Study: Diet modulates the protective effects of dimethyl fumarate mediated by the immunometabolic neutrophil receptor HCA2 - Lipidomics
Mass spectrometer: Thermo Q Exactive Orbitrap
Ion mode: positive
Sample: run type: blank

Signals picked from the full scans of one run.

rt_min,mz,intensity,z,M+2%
19.21,726.663,2.9e4,1,-
19.26,465.102,1.4e4,-,-
19.26,597.523,1.4e4,-,-
19.28,895.740,3.3e4,-,-
19.28,1664.481,2.2e4,1,-
19.28,649.612,1.5e4,-,-
19.28,424.364,1.3e4,-,-
19.28,481.427,1.3e4,-,-
19.30,680.692,1.9e4,-,-
19.30,381.262,1.2e4,-,-
19.32,703.683,1.9e4,-,-
19.32,890.788,1.6e4,-,-
19.35,861.682,5.2e4,-,-
19.35,2109.577,4.7e4,1,-
19.35,496.422,1.3e4,-,-
19.35,494.484,1.2e4,-,-
19.37,821.666,3.2e4,1,-
19.37,747.706,2.6e4,-,-
19.37,816.711,2.5e4,1,-
19.39,724.720,2.4e4,1,-
19.39,772.716,1.7e4,-,-
19.42,1016.805,1.7e4,-,-
19.42,608.937,1.5e4,-,-
19.42,628.837,1.5e4,-,-
19.42,507.461,1.3e4,-,-
19.42,799.624,1.3e4,-,-
19.44,746.702,4.1e4,-,-
19.44,1100.763,1.7e4,-,-
19.44,747.888,1.6e4,-,-
19.44,437.876,1.6e4,-,-
19.44,478.845,1.4e4,-,-
19.46,608.550,1.7e4,-,-
19.46,844.711,1.6e4,-,-
19.46,422.883,1.6e4,-,-
19.46,704.897,1.5e4,-,-
19.46,372.102,1.1e4,-,-
19.49,629.588,1.8e4,-,-
19.49,399.348,1.8e4,-,-
19.49,838.752,1.7e4,-,-
19.49,913.789,1.7e4,-,-
19.49,333.147,1.7e4,-,-
19.49,981.778,1.6e4,-,-
19.49,580.519,1.3e4,-,-
19.49,476.134,1.2e4,-,-
19.49,833.243,1.2e4,-,-
19.51,857.726,4.1e4,1,-
19.51,894.758,2.6e4,-,-
19.51,899.712,2.4e4,1,-
19.51,523.453,1.9e4,-,-
19.51,663.609,1.6e4,-,-
19.51,980.804,1.3e4,-,-
19.51,565.129,1.3e4,-,-
19.51,540.949,1.2e4,-,-
19.53,2183.598,4.8e4,1,-
19.53,862.685,3.2e4,-,-
19.53,1737.501,1.8e4,1,-
19.53,730.699,1.5e4,-,-
19.53,600.470,1.4e4,-,-
19.53,625.121,1.3e4,-,-
19.53,707.636,1.2e4,-,-
19.55,1100.318,3.0e4,2,-
19.55,693.110,1.5e4,-,-
19.55,618.626,1.3e4,-,-
19.55,903.825,1.3e4,-,-
19.58,883.740,1.5e4,-,-
19.60,628.196,1.4e4,-,-
19.60,581.909,1.3e4,-,-
19.62,835.681,2.5e4,-,-
19.62,500.935,1.4e4,-,-
19.64,846.844,1.9e4,-,-
19.64,687.668,1.6e4,-,-
19.64,472.962,1.6e4,-,-
19.66,802.810,1.6e4,-,-
19.66,815.678,1.5e4,-,-
19.69,787.623,2.8e4,-,-
19.69,562.563,1.7e4,-,-
19.71,1042.804,3.6e4,-,-
19.71,801.859,3.2e4,-,-
19.71,1128.796,1.8e4,-,-
19.71,815.877,1.8e4,-,-
19.71,1196.782,1.6e4,-,-
19.71,530.862,1.6e4,-,-
19.71,707.636,1.5e4,-,-
19.73,2257.601,4.0e4,1,-
19.73,894.846,3.5e4,-,-
19.73,1073.813,2.1e4,-,-
19.73,948.818,2.1e4,-,-
19.73,883.860,1.8e4,-,-
19.73,976.853,1.8e4,-,-
19.73,1019.840,1.6e4,-,-
19.73,448.918,1.6e4,-,-
19.73,465.101,1.3e4,-,-
19.76,760.716,3.3e4,-,-
19.76,723.842,2.9e4,-,-
19.76,431.351,2.8e4,-,-
19.76,716.693,2.5e4,-,-
19.76,830.728,2.4e4,-,-
19.76,1813.517,2.3e4,-,-
19.76,744.911,1.9e4,-,-
19.76,337.075,1.8e4,-,-
19.76,942.780,1.8e4,-,-
19.76,1088.780,1.7e4,-,-
19.76,948.876,1.6e4,-,-
19.76,1044.838,1.5e4,-,-
19.78,863.691,4.0e4,1,-
19.78,1070.836,3.0e4,-,-
19.78,981.774,2.3e4,-,-
19.78,1122.001,2.1e4,-,-
19.78,493.425,2.1e4,-,-
19.78,516.906,2.0e4,-,-
19.78,908.863,2.0e4,-,-
19.78,1098.810,1.9e4,-,-
19.78,684.805,1.9e4,-,-
19.78,729.638,1.8e4,-,-
19.80,953.743,2.1e4,1,-
19.80,640.862,1.8e4,-,-
19.80,1821.950,1.6e4,-,-
19.80,738.734,1.5e4,-,-
19.82,409.368,2.5e4,-,-
19.82,845.801,2.1e4,-,-
19.82,526.432,1.9e4,-,-
19.82,436.898,1.8e4,-,-
19.85,773.773,1.8e4,-,-
19.87,1174.833,5.2e4,2,-
19.87,876.699,4.8e4,-,-
19.87,2331.629,3.6e4,1,-
19.87,839.652,3.4e4,1,-
19.87,925.781,2.0e4,-,-
19.89,919.816,3.4e4,-,-
19.89,762.822,2.3e4,-,-
19.89,504.886,2.2e4,-,-
19.89,844.828,2.1e4,-,-
19.89,677.643,2.0e4,-,-
19.91,717.636,4.7e4,1,-
19.91,892.798,2.9e4,-,-
19.91,938.841,1.7e4,-,-
19.94,1887.529,2.9e4,-,-
19.94,1221.994,2.6e4,-,-
19.94,465.429,2.4e4,-,-
19.96,561.560,4.7e4,-,-
19.96,591.553,3.8e4,1,-
19.96,614.820,2.3e4,-,-
19.96,938.790,2.2e4,-,-
19.96,591.497,2.1e4,-,-
19.96,570.459,1.9e4,-,-
19.98,599.503,2.7e4,-,-
19.98,1059.794,2.5e4,-,-
19.98,832.798,2.4e4,-,-
19.98,1192.798,2.2e4,-,-
19.98,561.505,2.1e4,-,-
19.98,951.851,2.0e4,-,-
20.00,1211.342,3.3e4,2,-
20.00,777.814,2.7e4,-,-
20.00,1032.775,2.7e4,-,-
20.00,903.820,2.2e4,-,-
20.00,559.544,2.0e4,-,-
20.00,488.957,1.9e4,-,-
20.00,603.569,1.8e4,-,-
20.03,801.637,3.6e4,-,-
20.03,507.440,3.4e4,-,-
20.03,761.654,2.7e4,-,-
20.03,917.700,2.4e4,-,-
20.03,681.486,2.0e4,-,-
20.03,643.637,1.7e4,-,-
20.05,934.858,5.2e4,-,-
20.05,556.443,2.5e4,-,-
20.05,693.108,1.8e4,-,-
20.07,682.809,2.5e4,-,-
20.07,922.757,2.2e4,-,-
20.07,572.874,2.2e4,-,-
20.09,731.710,3.1e4,-,-
20.09,587.866,1.9e4,-,-
20.11,774.730,4.9e4,1,-
20.11,827.655,4.5e4,1,-
20.11,752.749,3.6e4,-,-
20.14,2481.664,4.3e4,1,-
20.14,655.855,2.1e4,-,-
20.16,885.756,5.3e4,1,-
20.16,631.603,3.5e4,-,-
20.16,718.711,2.2e4,-,-
20.16,1192.792,2.1e4,-,-
20.16,469.329,2.0e4,-,-
20.18,641.839,2.8e4,-,-
20.18,762.819,2.7e4,-,-
20.18,310.236,2.6e4,-,-
20.18,772.884,1.8e4,-,-
20.20,864.714,3.0e4,-,-
20.20,880.888,2.6e4,-,-
20.20,696.823,2.6e4,-,-
20.20,853.670,2.1e4,-,-
20.20,647.558,2.0e4,-,-
20.20,538.510,2.0e4,-,-
20.23,951.806,5.0e4,-,-
20.23,757.725,2.8e4,-,-
20.23,626.846,2.7e4,-,-
20.23,640.861,2.2e4,-,-
20.23,437.875,1.9e4,-,-
20.23,340.158,1.8e4,-,-
20.27,758.869,3.9e4,-,-
20.27,789.639,3.5e4,-,-
20.27,376.942,2.6e4,-,-
20.30,929.741,3.7e4,-,-
20.32,859.815,5.3e4,-,-
20.32,924.780,4.4e4,1,-
20.32,964.786,4.2e4,-,-
20.32,1060.805,3.0e4,-,-
20.32,1121.998,3.0e4,-,-
20.32,587.574,2.7e4,-,-
20.32,744.910,2.3e4,-,-
20.34,634.617,5.3e4,-,-
20.34,863.711,5.3e4,-,-
20.34,1395.004,4.6e4,-,-
20.34,721.554,4.6e4,-,-
20.34,1124.806,4.3e4,-,-
20.34,956.759,3.9e4,-,-
20.34,584.893,3.2e4,-,-
20.34,590.592,3.0e4,-,-
20.34,791.829,2.9e4,-,-
20.34,1030.821,2.9e4,-,-
20.34,568.922,2.8e4,-,-
20.34,522.514,2.5e4,-,-
20.36,676.866,3.9e4,-,-
20.36,1002.847,3.8e4,-,-
20.36,652.880,3.1e4,-,-
20.36,552.486,2.7e4,-,-
20.39,798.883,5.3e4,-,-
20.39,362.927,3.1e4,-,-
20.39,983.971,2.7e4,-,-
20.39,445.120,2.6e4,-,-
20.39,407.334,2.4e4,-,-
20.42,512.417,3.0e4,-,-
20.42,411.094,2.9e4,-,-
20.42,937.747,2.8e4,-,-
20.42,579.534,2.5e4,-,-
20.45,952.805,5.0e4,-,-
20.45,1396.013,4.5e4,-,-
20.45,803.651,4.1e4,-,-
20.45,646.602,3.9e4,-,-
20.45,723.840,3.7e4,-,-
20.45,868.685,3.4e4,-,-
20.45,750.793,3.4e4,-,-
20.47,599.502,4.6e4,-,-
20.47,682.805,3.4e4,-,-
20.47,764.809,3.2e4,-,-
20.47,1114.778,3.1e4,-,-
20.47,708.849,3.0e4,-,-
20.47,608.394,2.9e4,-,-
20.49,589.535,4.6e4,-,-
20.49,643.527,3.5e4,-,-
20.49,615.605,2.8e4,-,-
20.52,912.783,5.2e4,-,-
20.52,597.895,4.7e4,-,-
20.52,917.742,3.9e4,1,-
20.52,746.765,3.9e4,-,-
20.52,623.540,3.5e4,-,-
20.52,941.815,3.4e4,-,-
20.52,622.602,2.4e4,-,-
20.54,636.580,3.1e4,-,-
20.54,991.803,2.7e4,-,-
20.56,407.141,3.1e4,-,-
20.59,856.685,3.6e4,-,-
20.59,1409.021,3.5e4,-,-
20.59,1069.350,2.7e4,-,-
20.61,718.710,5.2e4,-,-
20.61,651.867,4.4e4,-,-
20.61,745.667,3.9e4,-,-
20.61,687.663,3.6e4,-,-
20.61,1032.772,3.2e4,-,-
20.61,529.908,3.2e4,-,-
20.61,561.557,2.6e4,-,-
20.63,659.632,3.5e4,-,-
20.63,594.571,3.1e4,-,-
20.63,674.686,2.8e4,-,-
20.65,561.485,4.6e4,-,-
20.65,931.795,4.6e4,-,-
20.65,855.684,4.3e4,-,-
20.65,1221.990,3.5e4,-,-
20.65,540.447,3.2e4,-,-
20.65,671.667,2.7e4,-,-
20.65,917.885,2.7e4,-,-
20.67,736.752,4.4e4,-,-
20.67,983.971,3.1e4,-,-
20.67,573.851,3.0e4,-,-
20.70,1354.983,3.4e4,-,-
20.70,568.920,3.3e4,-,-
20.70,995.791,2.3e4,-,-
20.72,891.740,4.5e4,-,-
20.72,892.744,4.1e4,-,-
20.72,773.770,4.1e4,-,-
20.72,340.157,2.5e4,-,-
20.74,801.800,4.4e4,-,-
20.74,641.837,3.5e4,-,-
20.74,776.834,3.2e4,-,-
20.74,911.911,3.1e4,-,-
20.77,686.201,3.9e4,-,-
20.77,665.883,3.8e4,-,-
20.77,546.830,3.2e4,-,-
20.77,785.807,3.2e4,-,-
20.77,762.818,2.6e4,-,-
20.79,1070.347,3.6e4,-,-
20.79,1353.979,3.6e4,-,-
20.79,744.854,3.5e4,-,-
20.79,1544.925,3.5e4,-,-
20.79,839.644,2.8e4,-,-
20.82,720.867,4.1e4,-,-
20.82,512.415,3.8e4,-,-
20.82,694.834,3.0e4,-,-
20.84,679.091,4.1e4,-,-
20.84,465.427,3.9e4,-,-
20.87,643.636,4.7e4,-,-
20.87,690.881,3.9e4,-,-
20.87,611.104,3.7e4,-,-
20.87,655.852,3.4e4,-,-
20.87,1070.830,3.3e4,-,-
20.89,515.892,3.8e4,-,-
20.89,651.571,3.8e4,-,-
20.89,556.441,3.7e4,-,-
20.89,844.821,3.6e4,-,-
20.89,510.477,3.4e4,-,-
20.92,782.581,4.6e4,-,-
20.92,857.698,4.4e4,-,-
20.92,371.240,4.2e4,-,-
20.92,598.848,3.7e4,-,-
20.92,973.948,3.6e4,-,-
20.94,558.858,3.3e4,-,-
20.97,904.745,4.9e4,-,-
20.97,733.870,4.6e4,-,-
20.99,1808.980,4.6e4,-,-
20.99,758.866,3.9e4,-,-
20.99,793.709,3.4e4,-,-
21.01,943.900,5.0e4,-,-
21.04,930.618,4.8e4,-,-
21.04,490.425,3.7e4,-,-
21.06,925.891,4.6e4,-,-
21.06,647.651,3.9e4,-,-
21.08,561.504,3.6e4,-,-
21.10,486.918,5.1e4,-,-
21.13,472.903,5.2e4,-,-
21.13,960.650,5.0e4,-,-
21.13,583.878,5.0e4,-,-
21.15,447.904,5.0e4,-,-
21.17,886.631,4.7e4,-,-
21.17,1000.031,4.1e4,-,-
21.20,665.459,5.3e4,-,-
21.22,663.673,4.1e4,-,-
21.29,974.812,5.3e4,-,-
21.29,617.567,3.9e4,-,-
21.31,675.645,5.3e4,-,-
21.31,705.694,5.3e4,-,-
21.34,680.481,5.3e4,-,-
21.34,549.521,5.0e4,-,-
21.34,651.866,4.6e4,-,-
21.34,937.932,4.0e4,-,-
21.37,788.855,3.7e4,-,-
21.39,1221.992,4.4e4,-,-
21.45,1580.449,3.7e4,-,-
21.45,844.821,3.7e4,-,-
21.48,617.620,3.9e4,-,-
21.50,835.756,3.7e4,-,-
21.52,743.726,4.4e4,-,-
21.52,956.865,4.3e4,-,-
21.52,623.541,4.1e4,-,-
21.52,461.919,3.7e4,-,-
21.52,468.389,3.1e4,-,-
21.55,593.548,5.0e4,-,-
21.55,611.104,3.5e4,-,-
21.57,703.677,5.1e4,-,-
21.57,774.773,5.0e4,-,-
21.57,1002.842,4.3e4,-,-
21.62,566.541,4.6e4,-,-
21.64,915.826,5.3e4,-,-
21.64,944.866,4.9e4,1,-
21.66,371.163,5.0e4,-,-
21.66,841.763,4.8e4,-,-
21.66,884.887,4.4e4,-,-
21.68,799.787,4.2e4,-,-
21.68,731.708,4.1e4,-,-
21.71,552.486,4.8e4,-,-
21.71,510.479,4.7e4,-,-
21.73,589.536,5.1e4,-,-
21.73,786.758,4.6e4,-,-
21.73,802.806,4.4e4,-,-
21.75,981.955,5.3e4,-,-
21.75,855.853,5.2e4,-,-
21.75,371.240,5.0e4,-,-
21.75,747.703,4.8e4,-,-
21.78,965.966,4.8e4,-,-
21.78,968.726,4.5e4,-,-
21.78,665.460,4.5e4,-,-
21.80,533.473,4.8e4,-,-
21.80,561.505,4.8e4,-,-
21.80,875.870,4.2e4,-,-
21.83,594.572,4.9e4,-,-
21.83,827.822,4.1e4,-,-
21.85,916.799,4.8e4,-,-
21.87,1321.989,5.3e4,-,-
21.87,937.938,4.7e4,-,-
21.87,472.903,4.1e4,-,-
21.90,521.492,4.3e4,-,-
21.94,536.167,4.8e4,-,-
